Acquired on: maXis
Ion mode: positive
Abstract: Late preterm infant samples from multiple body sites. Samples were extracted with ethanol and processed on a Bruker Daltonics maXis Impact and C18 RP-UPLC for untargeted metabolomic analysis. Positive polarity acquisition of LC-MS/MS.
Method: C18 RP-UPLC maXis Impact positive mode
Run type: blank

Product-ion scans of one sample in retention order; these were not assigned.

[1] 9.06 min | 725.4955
strong (>30%): 725.4996
medium (5-30%): 115.0751 337.1061 389.2457 409.2654 438.2902 467.3138 467.8090 496.3299 525.3530 554.3688
weak (<5%): 186.1247 380.2425 505.3322

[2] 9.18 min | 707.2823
strong (>30%): 365.1369
medium (5-30%): 87.0432 108.0856 115.0770 117.0903 137.1057 175.1329 184.0733 195.1495 233.1748 337.1048 366.1404
weak (<5%): 99.0796 505.3355

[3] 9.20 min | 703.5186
strong (>30%): 117.0909 184.0740 337.1057 365.1364
medium (5-30%): 87.0427 99.0810 108.0854 115.0748 157.1249 166.1240 175.1346 233.1759 338.1159 366.1380

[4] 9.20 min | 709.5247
strong (>30%): 365.1359
medium (5-30%): 108.0845 115.0747 117.0909 137.1054 157.1234 166.1292 175.1331 195.1490 233.1740 337.1060 366.1391 447.2895 505.3330

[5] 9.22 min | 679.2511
strong (>30%): 337.1050 365.1359
medium (5-30%): 338.1067 366.1401

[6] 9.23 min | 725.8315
strong (>30%): 725.8322
medium (5-30%): 117.0914 371.2428 389.2525 409.2685 409.7729 438.2874 447.2964 467.3110 467.8102 496.3299 563.3785
weak (<5%): 496.8311 621.4122

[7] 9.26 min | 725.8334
strong (>30%): 725.8328
medium (5-30%): 337.1028 380.2448 409.2682 467.3094
weak (<5%): 117.0891 175.1318 351.2238 438.2812 447.2901 496.3291 505.3376 554.3673 679.4698

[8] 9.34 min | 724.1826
strong (>30%): 99.0797 117.0910 157.1036 186.1240 389.2524 409.2667 438.2892 447.2930 467.3121 467.8103 496.3309 505.3450 621.4160 679.4614

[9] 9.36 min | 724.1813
strong (>30%): 175.1332 380.2451 389.2480 409.2691 438.2897 438.7899 447.2964 467.3114 467.8151 496.3293 505.3300 563.3806 621.4180 679.4609

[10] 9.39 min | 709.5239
strong (>30%): 365.1354
medium (5-30%): 87.0441 108.0859 117.0907 137.1052 157.1214 166.1273 175.1321 233.1747 337.1041 366.1393 447.2945 505.3352 621.4166

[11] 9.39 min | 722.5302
strong (>30%): 117.0897 175.1338 380.2477 389.2513 409.2696 438.2915 447.2944 467.3107 496.3332 505.3383 525.3477 525.8546 563.3741 679.4587

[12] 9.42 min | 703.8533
strong (>30%): 117.0911 365.1361
medium (5-30%): 59.0525 87.0427 99.0792 108.0859 115.0752 133.0873 157.1221 175.1308 184.0729 233.1779 337.1057 366.1396
